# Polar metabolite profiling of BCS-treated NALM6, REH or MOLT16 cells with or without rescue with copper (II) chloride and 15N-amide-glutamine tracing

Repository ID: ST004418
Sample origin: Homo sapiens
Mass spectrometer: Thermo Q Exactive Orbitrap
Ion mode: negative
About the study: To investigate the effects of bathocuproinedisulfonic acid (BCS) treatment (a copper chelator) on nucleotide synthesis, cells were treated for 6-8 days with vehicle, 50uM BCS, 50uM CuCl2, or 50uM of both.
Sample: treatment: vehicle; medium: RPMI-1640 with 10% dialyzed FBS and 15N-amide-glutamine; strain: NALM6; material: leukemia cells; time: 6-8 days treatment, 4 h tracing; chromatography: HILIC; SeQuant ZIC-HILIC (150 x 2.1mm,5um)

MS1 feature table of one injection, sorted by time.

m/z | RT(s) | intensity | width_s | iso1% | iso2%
365.037 | 607 | 2.5e5 | 3 | - | -
128.982 | 607 | 2.4e5 | 4 | - | -
122.026 | 607 | 2.1e5 | 13 | - | -
122.993 | 607 | 2.0e5 | 9 | - | -
157.015 | 607 | 1.9e5 | 7 | - | -
189.005 | 607 | 1.5e5 | 6 | - | -
147.078 | 607 | 1.3e5 | 7 | - | -
417.053 | 607 | 1.3e5 | 4 | - | -
206.032 | 607 | 1.2e5 | 6 | - | -
371.047 | 607 | 1.2e5 | 4 | - | -
294.994 | 608 | 2.0e5 | 6 | - | -
426.023 | 608 | 1.4e6 | 4 | 12 | 91
393.049 | 608 | 1.1e6 | 7 | 15 | -
425.004 | 608 | 8.8e5 | 6 | 17 | -
314.042 | 608 | 7.7e5 | 6 | - | -
443.014 | 608 | 7.6e5 | 6 | 28 | -
217.017 | 608 | 6.4e5 | 6 | - | -
136.042 | 608 | 6.2e5 | 10 | - | -
423.040 | 608 | 6.1e5 | 6 | 23 | 80
407.028 | 608 | 4.7e5 | 6 | - | -
339.058 | 608 | 3.7e5 | 6 | 5 | -
520.992 | 608 | 3.3e5 | 3 | 24 | -
365.054 | 608 | 3.3e5 | 6 | 8 | -
599.021 | 608 | 3.1e5 | 4 | 10 | -
347.043 | 608 | 3.1e5 | 4 | 17 | -
481.040 | 608 | 2.9e5 | 3 | 19 | -
617.032 | 608 | 2.9e5 | 4 | - | -
475.067 | 608 | 2.7e5 | 7 | - | -
381.543 | 608 | 2.4e5 | 3 | - | -
341.073 | 608 | 2.4e5 | 6 | - | -
361.039 | 608 | 2.3e5 | 4 | - | -
265.057 | 608 | 2.3e5 | 6 | - | -
321.047 | 608 | 2.2e5 | 7 | - | -
461.025 | 608 | 2.2e5 | 4 | - | -
502.982 | 608 | 2.1e5 | 6 | 23 | -
216.021 | 608 | 2.1e5 | 6 | - | -
141.021 | 608 | 2.1e5 | 7 | - | -
377.017 | 608 | 2.0e5 | 6 | - | -
397.043 | 608 | 1.8e5 | 6 | - | -
379.032 | 608 | 1.7e5 | 9 | - | -
137.037 | 608 | 1.7e5 | 9 | - | -
263.041 | 608 | 1.7e5 | 7 | - | -
302.052 | 608 | 1.7e5 | 4 | - | -
601.071 | 608 | 1.5e5 | 4 | - | -
134.049 | 608 | 1.5e5 | 9 | - | -
406.044 | 608 | 1.5e5 | 4 | - | -
267.073 | 608 | 1.5e5 | 7 | - | -
453.089 | 608 | 1.5e5 | 4 | - | -
167.046 | 608 | 1.3e5 | 6 | - | -
137.026 | 608 | 1.3e5 | 9 | - | -
276.045 | 608 | 1.3e5 | 4 | - | -
364.058 | 608 | 1.3e5 | 3 | - | -
418.044 | 608 | 1.3e5 | 6 | - | -
169.016 | 608 | 1.3e5 | 7 | - | -
153.021 | 608 | 1.3e5 | 9 | - | -
172.027 | 608 | 1.3e5 | 12 | - | -
529.086 | 608 | 1.2e5 | 7 | - | -
229.036 | 608 | 1.2e5 | 5 | - | -
125.026 | 608 | 1.2e5 | 9 | - | -
299.039 | 608 | 1.2e5 | 5 | - | -
185.988 | 608 | 1.2e5 | 9 | - | -
123.058 | 608 | 1.2e5 | 10 | - | -
364.992 | 609 | 9.5e5 | 3 | 15 | 7
381.049 | 609 | 6.3e5 | 6 | 10 | -
570.998 | 609 | 5.0e5 | 3 | - | -
255.234 | 609 | 4.8e5 | 4 | - | -
351.058 | 609 | 4.7e5 | 4 | - | -
363.037 | 609 | 3.8e5 | 7 | - | -
586.993 | 609 | 2.5e5 | 3 | 26 | -
229.987 | 609 | 2.3e5 | 3 | - | -
275.014 | 609 | 2.0e5 | 3 | - | -
383.064 | 609 | 1.7e5 | 6 | - | -
276.988 | 609 | 1.6e5 | 3 | - | -
380.052 | 609 | 1.5e5 | 3 | - | -
303.531 | 609 | 6.0e5 | 3 | 33 | -
441.050 | 609 | 5.0e5 | 4 | 12 | -
138.987 | 609 | 4.0e5 | 10 | - | -
343.029 | 609 | 2.7e5 | 4 | 22 | -
281.028 | 609 | 2.6e5 | 5 | - | -
584.124 | 609 | 2.3e5 | 6 | 23 | -
473.081 | 609 | 2.1e5 | 3 | - | -
566.114 | 609 | 1.9e5 | 8 | 28 | -
242.177 | 609 | 1.8e5 | 3 | - | -
199.171 | 609 | 1.3e5 | 9 | - | -
361.018 | 611 | 3.0e5 | 6 | - | -
174.018 | 611 | 1.8e6 | 9 | - | -
89.025 | 614 | 2.0e6 | 4 | - | -
75.009 | 614 | 2.0e6 | 4 | - | -
131.000 | 614 | 8.4e5 | 4 | - | -
73.030 | 614 | 4.4e5 | 4 | - | -
191.028 | 614 | 3.5e5 | 4 | - | -
191.091 | 614 | 3.1e5 | 4 | - | -
193.036 | 614 | 2.4e5 | 12 | - | -
174.014 | 614 | 1.8e5 | 10 | - | -
140.985 | 614 | 1.5e5 | 4 | - | -
503.056 | 615 | 1.6e6 | 6 | - | -
381.049 | 615 | 1.2e6 | 4 | - | -
304.061 | 615 | 1.1e6 | 4 | 8 | -
303.032 | 615 | 1.1e6 | 6 | 18 | -
375.038 | 615 | 1.1e6 | 6 | - | -
423.040 | 615 | 1.0e6 | 6 | - | -
303.531 | 615 | 9.3e5 | 4 | 21 | -
302.534 | 615 | 9.0e5 | 4 | - | -
393.049 | 615 | 9.0e5 | 4 | 13 | -
426.023 | 615 | 7.5e5 | 6 | - | -
255.234 | 615 | 7.3e5 | 4 | 19 | -
364.991 | 615 | 5.6e5 | 4 | 24 | 12
283.265 | 615 | 4.9e5 | 4 | - | -
331.072 | 615 | 3.9e5 | 4 | - | -
586.993 | 615 | 3.9e5 | 7 | - | -
584.125 | 615 | 3.7e5 | 6 | - | -
383.063 | 615 | 3.7e5 | 4 | - | -
293.176 | 615 | 3.6e5 | 4 | - | -
253.051 | 615 | 3.6e5 | 6 | - | -
229.987 | 615 | 3.5e5 | 4 | - | -
619.082 | 615 | 3.2e5 | 6 | - | -
381.543 | 615 | 3.0e5 | 4 | - | -
314.042 | 615 | 3.0e5 | 4 | - | -
305.052 | 615 | 2.9e5 | 7 | - | -
307.990 | 615 | 2.8e5 | 4 | - | -
481.040 | 615 | 2.8e5 | 7 | - | -
380.053 | 615 | 2.7e5 | 3 | - | -
602.135 | 615 | 2.6e5 | 4 | - | -
242.177 | 615 | 2.5e5 | 4 | - | -
374.042 | 615 | 2.4e5 | 6 | - | -
453.970 | 615 | 2.4e5 | 3 | - | -
425.016 | 615 | 2.3e5 | 3 | - | -
323.063 | 615 | 2.1e5 | 6 | - | -
566.114 | 615 | 2.1e5 | 9 | - | -
424.055 | 615 | 2.1e5 | 3 | - | -
364.057 | 615 | 2.0e5 | 6 | - | -
615.134 | 615 | 1.9e5 | 4 | - | -
506.059 | 615 | 1.9e5 | 3 | - | -
426.938 | 615 | 1.8e5 | 5 | - | -
291.084 | 615 | 1.5e5 | 11 | - | -
613.141 | 615 | 1.5e5 | 4 | - | -
227.962 | 615 | 1.4e5 | 4 | - | -
505.051 | 615 | 1.4e5 | 4 | - | -
317.050 | 615 | 1.3e5 | 3 | - | -
227.203 | 615 | 1.3e5 | 4 | - | -
436.054 | 615 | 1.3e5 | 3 | - | -
374.086 | 615 | 1.3e5 | 4 | - | -
443.027 | 615 | 1.2e5 | 4 | - | -
322.981 | 615 | 1.2e5 | 3 | - | -
599.020 | 618 | 2.2e6 | 3 | 32 | -
379.029 | 618 | 2.0e6 | 3 | 10 | 8
635.042 | 618 | 1.9e6 | 3 | 18 | 9
425.038 | 618 | 1.7e6 | 3 | - | -
520.991 | 618 | 1.7e6 | 3 | 21 | 7
407.028 | 618 | 1.6e6 | 3 | - | -
502.981 | 618 | 1.6e6 | 4 | 20 | 8
365.054 | 618 | 1.2e6 | 3 | 10 | -
347.043 | 618 | 1.1e6 | 4 | 18 | -
428.017 | 618 | 8.1e5 | 6 | 22 | -
461.025 | 618 | 7.8e5 | 3 | 18 | -
302.052 | 618 | 6.5e5 | 4 | - | -
601.071 | 618 | 6.4e5 | 4 | 25 | -
341.073 | 618 | 6.2e5 | 6 | - | -
363.038 | 618 | 6.1e5 | 4 | - | -
277.057 | 618 | 5.9e5 | 3 | - | -
539.002 | 618 | 5.8e5 | 3 | 24 | -
275.041 | 618 | 5.5e5 | 3 | - | -
406.032 | 618 | 4.8e5 | 4 | - | -
487.021 | 618 | 4.6e5 | 5 | - | -
319.048 | 618 | 4.2e5 | 4 | - | -
339.058 | 618 | 4.2e5 | 7 | - | -
653.053 | 618 | 4.1e5 | 4 | - | -
335.044 | 618 | 4.0e5 | 4 | - | -
583.060 | 618 | 4.0e5 | 4 | - | -
274.057 | 618 | 3.7e5 | 5 | - | -
504.059 | 618 | 3.7e5 | 6 | - | -
377.017 | 618 | 3.6e5 | 4 | - | -
395.028 | 618 | 3.5e5 | 4 | - | -
435.078 | 618 | 3.3e5 | 6 | - | -
276.988 | 618 | 3.1e5 | 6 | - | -
245.031 | 618 | 3.0e5 | 4 | - | -
409.268 | 618 | 2.9e5 | 6 | - | -
406.993 | 618 | 2.7e5 | 6 | - | -
346.047 | 618 | 2.6e5 | 4 | - | -
265.057 | 618 | 2.5e5 | 4 | - | -
381.014 | 618 | 2.5e5 | 5 | - | -
406.044 | 618 | 2.5e5 | 5 | - | -
600.074 | 618 | 2.4e5 | 6 | - | -
396.971 | 618 | 2.4e5 | 4 | - | -
294.994 | 618 | 2.3e5 | 4 | - | -
308.982 | 618 | 2.3e5 | 4 | - | -
286.920 | 618 | 2.2e5 | 6 | - | -
408.827 | 618 | 2.1e5 | 6 | - | -
505.032 | 618 | 2.1e5 | 4 | - | -
397.043 | 618 | 2.0e5 | 6 | - | -
250.987 | 618 | 2.0e5 | 5 | - | -
359.062 | 618 | 1.9e5 | 4 | - | -
238.979 | 618 | 1.8e5 | 6 | - | -
381.981 | 618 | 1.8e5 | 4 | - | -
555.029 | 618 | 1.8e5 | 6 | - | -
442.054 | 618 | 1.8e5 | 12 | - | -
337.042 | 618 | 1.6e5 | 7 | - | -
655.059 | 618 | 1.6e5 | 4 | - | -
583.025 | 618 | 1.5e5 | 5 | - | -
341.975 | 618 | 1.5e5 | 5 | - | -
245.972 | 618 | 1.5e5 | 3 | - | -
564.964 | 618 | 1.5e5 | 5 | - | -
235.028 | 618 | 1.4e5 | 5 | - | -
401.275 | 618 | 1.4e5 | 6 | - | -
231.052 | 618 | 1.4e5 | 4 | - | -
398.058 | 618 | 1.4e5 | 9 | - | -
418.043 | 618 | 1.3e5 | 5 | - | -
351.038 | 618 | 1.3e5 | 6 | - | -
390.831 | 618 | 1.3e5 | 6 | - | -
334.047 | 618 | 1.2e5 | 6 | - | -
193.036 | 620 | 3.0e5 | 12 | - | -
441.050 | 621 | 9.7e5 | 3 | - | -
155.000 | 621 | 9.4e5 | 19 | - | -
405.029 | 621 | 4.4e5 | 3 | - | -
281.028 | 621 | 3.0e5 | 6 | - | -
251.018 | 621 | 2.0e5 | 3 | - | -
299.039 | 621 | 1.5e5 | 3 | - | -
226.019 | 621 | 1.3e5 | 9 | - | -
391.969 | 621 | 1.3e5 | 4 | - | -
229.987 | 621 | 1.2e5 | 3 | - | -
258.985 | 623 | 2.1e5 | 8 | - | -
294.083 | 623 | 1.7e5 | 8 | - | -
259.978 | 623 | 1.4e5 | 8 | - | -
338.073 | 623 | 1.3e5 | 8 | - | -
366.068 | 623 | 1.3e5 | 8 | - | -
131.000 | 623 | 1.8e6 | 4 | - | -
89.025 | 623 | 1.5e6 | 6 | - | -
218.031 | 623 | 9.6e5 | 4 | - | -
103.004 | 623 | 5.0e5 | 4 | - | -
161.010 | 623 | 4.9e5 | 9 | - | -
133.016 | 623 | 4.5e5 | 4 | - | -
128.001 | 623 | 3.9e5 | 7 | - | -
190.037 | 623 | 3.9e5 | 9 | - | -
113.026 | 623 | 1.7e5 | 19 | - | -
244.059 | 623 | 1.3e5 | 4 | - | -
424.042 | 624 | 2.2e6 | 4 | - | -
306.986 | 624 | 2.1e6 | 4 | 14 | 7
443.014 | 624 | 2.1e6 | 3 | - | -
406.032 | 624 | 2.0e6 | 4 | - | -
617.031 | 624 | 1.5e6 | 3 | 23 | 11
599.020 | 624 | 1.2e6 | 3 | - | -
520.991 | 624 | 9.3e5 | 3 | 23 | -
440.998 | 624 | 8.1e5 | 4 | - | -
502.981 | 624 | 8.0e5 | 3 | - | -
635.041 | 624 | 7.7e5 | 3 | - | -
302.052 | 624 | 7.0e5 | 3 | - | -
365.053 | 624 | 6.2e5 | 3 | 17 | -
347.043 | 624 | 5.7e5 | 3 | 17 | -
399.042 | 624 | 5.4e5 | 4 | - | -
152.982 | 624 | 5.4e5 | 9 | - | -
277.057 | 624 | 5.0e5 | 7 | 22 | -
245.972 | 624 | 4.9e5 | 4 | - | -
259.985 | 624 | 4.3e5 | 4 | - | -
343.029 | 624 | 4.3e5 | 4 | - | -
539.002 | 624 | 4.1e5 | 3 | - | -
586.992 | 624 | 4.1e5 | 5 | - | -
363.038 | 624 | 3.6e5 | 3 | - | -
653.051 | 624 | 3.4e5 | 3 | - | -
361.039 | 624 | 3.4e5 | 4 | - | -
461.025 | 624 | 3.3e5 | 6 | - | -
320.063 | 624 | 3.3e5 | 9 | 14 | -
583.060 | 624 | 3.2e5 | 3 | 18 | -
422.989 | 624 | 2.9e5 | 11 | 13 | -
504.010 | 624 | 2.8e5 | 6 | - | -
335.043 | 624 | 2.7e5 | 3 | - | -
319.048 | 624 | 2.6e5 | 3 | - | -
294.994 | 624 | 2.5e5 | 3 | - | -
615.015 | 624 | 2.5e5 | 6 | - | -
374.042 | 624 | 2.3e5 | 3 | - | -
633.025 | 624 | 2.3e5 | 3 | - | -
362.042 | 624 | 2.2e5 | 3 | - | -
504.058 | 624 | 2.1e5 | 5 | - | -
321.047 | 624 | 2.0e5 | 7 | - | -
377.015 | 624 | 2.0e5 | 3 | - | -
276.988 | 624 | 2.0e5 | 6 | - | -
381.981 | 624 | 1.9e5 | 3 | - | -
408.824 | 624 | 1.9e5 | 6 | - | -
335.062 | 624 | 1.7e5 | 3 | - | -
346.047 | 624 | 1.7e5 | 3 | - | -
518.976 | 624 | 1.7e5 | 8 | - | -
397.043 | 624 | 1.7e5 | 5 | - | -
436.054 | 624 | 1.7e5 | 3 | - | -
422.076 | 624 | 1.6e5 | 5 | - | -
313.005 | 624 | 1.4e5 | 3 | - | -
419.098 | 624 | 1.4e5 | 4 | - | -
421.040 | 624 | 1.4e5 | 3 | - | -
404.066 | 624 | 1.3e5 | 4 | - | -
536.987 | 624 | 1.3e5 | 7 | - | -
368.008 | 624 | 1.3e5 | 4 | - | -
257.982 | 625 | 1.6e6 | 8 | - | -
127.005 | 626 | 2.5e6 | 13 | 5 | -
138.021 | 626 | 1.3e6 | 18 | - | -
212.076 | 626 | 7.9e5 | 21 | - | -
169.993 | 626 | 6.4e5 | 31 | - | -
213.983 | 626 | 2.9e5 | 21 | - | -
152.037 | 626 | 2.3e5 | 21 | - | -
138.987 | 626 | 2.1e5 | 10 | - | -
174.018 | 627 | 6.6e5 | 4 | - | -
382.064 | 627 | 2.5e5 | 8 | - | -
363.069 | 627 | 1.5e5 | 9 | - | -
417.054 | 632 | 5.7e5 | 8 | 15 | -
421.025 | 632 | 4.3e5 | 8 | - | -
320.063 | 632 | 3.5e5 | 7 | - | -
140.037 | 632 | 2.7e5 | 15 | - | -
227.962 | 632 | 2.1e5 | 8 | - | -
606.075 | 632 | 2.0e5 | 8 | - | -
382.063 | 632 | 2.0e5 | 5 | - | -
602.988 | 632 | 1.9e5 | 14 | - | -
405.030 | 632 | 1.7e5 | 3 | - | -
439.036 | 632 | 1.4e5 | 9 | - | -
361.040 | 632 | 1.4e5 | 7 | - | -
281.028 | 632 | 1.4e5 | 3 | - | -
338.073 | 633 | 1.4e5 | 6 | - | -
128.037 | 633 | 2.4e6 | 8 | - | -
83.014 | 633 | 2.0e6 | 6 | - | -
176.029 | 633 | 1.8e6 | 6 | 20 | -
367.052 | 633 | 1.6e6 | 3 | 12 | -
146.047 | 633 | 1.4e6 | 6 | - | -
257.982 | 633 | 1.2e6 | 6 | 13 | 10
71.014 | 633 | 1.1e6 | 6 | - | -
385.063 | 633 | 9.9e5 | 3 | - | -
89.025 | 633 | 9.3e5 | 6 | - | -
399.042 | 633 | 8.5e5 | 7 | 17 | -
110.026 | 633 | 6.5e5 | 6 | - | -
146.024 | 633 | 5.4e5 | 6 | - | -
184.026 | 633 | 4.2e5 | 15 | - | -
116.037 | 633 | 3.8e5 | 6 | - | -
154.016 | 633 | 3.3e5 | 21 | - | -
132.032 | 633 | 2.8e5 | 6 | - | -
129.060 | 633 | 2.1e5 | 6 | - | -
166.016 | 633 | 1.8e5 | 19 | - | -
172.959 | 633 | 1.8e5 | 8 | - | -
172.027 | 633 | 1.7e5 | 18 | - | -
110.993 | 633 | 1.6e5 | 6 | - | -
128.983 | 633 | 1.6e5 | 6 | - | -
114.021 | 633 | 1.5e5 | 6 | - | -
244.059 | 633 | 1.5e5 | 5 | - | -
122.993 | 633 | 1.4e5 | 16 | - | -
135.058 | 633 | 1.4e5 | 5 | - | -
131.036 | 633 | 1.3e5 | 5 | - | -
261.110 | 634 | 2.0e5 | 6 | - | -
437.019 | 635 | 1.1e6 | 8 | 16 | -
228.997 | 635 | 7.3e5 | 8 | 10 | -
459.000 | 635 | 2.6e5 | 6 | 18 | -
126.021 | 635 | 1.9e5 | 25 | - | -
182.060 | 635 | 1.7e5 | 9 | - | -
302.052 | 636 | 2.4e6 | 3 | - | -
440.999 | 636 | 6.0e5 | 8 | 16 | -
189.022 | 636 | 5.4e5 | 8 | - | -
379.033 | 636 | 5.3e5 | 3 | 13 | -
578.961 | 636 | 5.2e5 | 3 | - | -
453.994 | 636 | 4.6e5 | 5 | 12 | -
277.057 | 636 | 3.9e5 | 8 | 16 | -
363.038 | 636 | 3.3e5 | 4 | - | -
233.012 | 636 | 3.2e5 | 8 | - | -
456.994 | 636 | 2.3e5 | 4 | 17 | -
310.989 | 636 | 2.3e5 | 5 | - | -
154.982 | 636 | 2.3e5 | 9 | - | -
438.983 | 636 | 2.2e5 | 9 | - | -
294.994 | 636 | 2.0e5 | 6 | - | -
307.989 | 636 | 1.8e5 | 3 | - | -
455.085 | 636 | 1.6e5 | 16 | - | -
382.966 | 636 | 1.4e5 | 4 | - | -
266.999 | 636 | 1.4e5 | 6 | - | -
238.979 | 636 | 1.4e5 | 5 | - | -
165.068 | 636 | 1.3e5 | 9 | - | -
339.058 | 636 | 1.3e5 | 9 | - | -
276.988 | 636 | 1.2e5 | 9 | - | -
174.018 | 639 | 3.5e5 | 6 | - | -
382.064 | 640 | 1.7e5 | 4 | - | -
259.985 | 640 | 1.7e5 | 14 | - | -
415.037 | 641 | 1.7e6 | 3 | - | -
85.030 | 641 | 1.6e6 | 6 | - | -
383.048 | 641 | 1.5e6 | 4 | - | -
401.058 | 641 | 1.4e6 | 4 | - | -
115.005 | 641 | 1.3e6 | 6 | - | -
83.014 | 641 | 1.3e6 | 6 | - | -
117.021 | 641 | 1.0e6 | 14 | - | -
399.042 | 641 | 9.7e5 | 3 | - | -
201.005 | 641 | 8.9e5 | 6 | - | -
419.069 | 641 | 7.3e5 | 9 | - | -
417.054 | 641 | 5.1e5 | 3 | - | -
119.037 | 641 | 3.2e5 | 6 | - | -
130.016 | 641 | 1.3e5 | 4 | - | -
426.955 | 642 | 2.3e6 | 4 | - | -
427.054 | 642 | 2.2e6 | 9 | 15 | -
406.032 | 642 | 1.8e6 | 3 | - | -
424.043 | 642 | 1.6e6 | 4 | - | -
124.000 | 642 | 1.1e6 | 6 | - | -
392.017 | 642 | 1.0e6 | 3 | - | -
408.047 | 642 | 9.1e5 | 3 | - | -
578.960 | 642 | 7.9e5 | 3 | 19 | 17
376.021 | 642 | 7.8e5 | 7 | - | -
390.037 | 642 | 6.2e5 | 5 | - | -
426.058 | 642 | 5.4e5 | 9 | - | -
379.033 | 642 | 5.2e5 | 3 | 14 | -
183.972 | 642 | 4.2e5 | 6 | - | -
277.944 | 642 | 3.6e5 | 5 | - | -
335.044 | 642 | 3.4e5 | 3 | - | -
333.060 | 642 | 3.0e5 | 8 | - | -
